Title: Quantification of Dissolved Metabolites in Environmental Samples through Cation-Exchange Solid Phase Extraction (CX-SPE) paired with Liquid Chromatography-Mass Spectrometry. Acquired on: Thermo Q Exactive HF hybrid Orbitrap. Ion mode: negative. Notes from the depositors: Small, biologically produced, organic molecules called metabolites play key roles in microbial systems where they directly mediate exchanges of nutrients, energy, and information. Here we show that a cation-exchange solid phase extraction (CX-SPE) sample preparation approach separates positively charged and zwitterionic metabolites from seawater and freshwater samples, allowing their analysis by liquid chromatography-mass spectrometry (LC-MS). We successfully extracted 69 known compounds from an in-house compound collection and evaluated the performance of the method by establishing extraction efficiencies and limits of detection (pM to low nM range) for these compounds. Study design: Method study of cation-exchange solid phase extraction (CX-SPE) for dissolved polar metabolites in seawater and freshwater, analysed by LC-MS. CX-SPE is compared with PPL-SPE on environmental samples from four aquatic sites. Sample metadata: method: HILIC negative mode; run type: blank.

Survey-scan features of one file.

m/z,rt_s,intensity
155.001,248,4.1e4
61.004,249,5.0e4
256.029,249,4.8e4
183.004,249,3.9e4
170.101,249,3.4e4
93.008,250,2.0e5
173.083,250,1.8e5
134.071,250,1.6e5
108.019,250,1.6e5
79.029,250,9.2e4
113.035,250,9.2e4
144.056,251,2.1e5
175.062,251,2.0e5
123.067,251,1.9e5
162.078,251,1.6e5
202.073,251,1.3e5
190.073,251,1.3e5
119.060,251,1.1e5
151.062,251,7.6e4
239.106,251,7.3e4
200.057,251,5.7e4
146.046,251,5.1e4
176.057,251,5.0e4
265.157,251,4.5e4
165.041,251,4.4e4
103.029,251,3.3e4
115.029,252,8.4e4
243.008,252,4.3e4
242.013,253,1.0e5
61.027,253,6.3e4
88.039,253,4.3e4
379.138,253,3.9e4
90.009,255,2.5e5
94.040,255,6.1e4
150.030,255,5.1e4
172.070,255,4.0e4
125.071,255,3.8e4
87.019,255,3.5e4
210.019,256,1.9e5
174.078,256,1.1e5
176.082,256,8.1e4
137.046,256,6.7e4
122.071,256,6.2e4
179.057,256,6.2e4
191.057,256,6.1e4
227.105,256,5.9e4
215.010,256,5.6e4
164.065,256,4.9e4
94.004,256,4.9e4
115.050,256,4.9e4
215.105,256,4.0e4
242.105,256,3.9e4
132.019,256,3.8e4
129.045,256,3.6e4
275.093,256,3.4e4
210.932,256,1.2e5
164.002,256,3.7e4
76.003,257,5.2e4
78.973,257,4.5e4
200.002,258,1.7e5
61.017,258,1.1e5
205.050,258,4.0e4
122.967,259,1.4e5
167.053,259,1.3e5
241.217,259,4.5e4
192.030,259,3.5e4
225.077,260,4.3e4
148.952,261,1.8e5
93.972,261,3.5e4
147.019,264,4.2e4
228.070,264,3.8e4
139.998,265,6.8e4
257.240,265,5.1e4
386.182,265,4.0e4
250.145,265,3.5e4
82.960,266,3.4e4
108.995,267,4.6e4
313.931,267,4.0e4
88.003,267,3.6e4
145.983,267,3.5e4
168.992,268,1.2e5
193.073,269,3.9e4
90.009,271,2.4e5
123.067,271,1.7e5
93.008,271,1.7e5
161.046,271,9.7e4
107.037,271,8.5e4
146.046,271,5.3e4
243.100,271,4.7e4
241.084,271,4.2e4
205.073,271,3.8e4
158.035,271,3.6e4
257.116,271,3.3e4
76.987,272,1.2e5
172.070,272,3.4e4
176.057,273,4.4e4
227.105,273,4.0e4
109.028,273,3.7e4
239.140,274,1.4e5
232.924,274,1.3e5
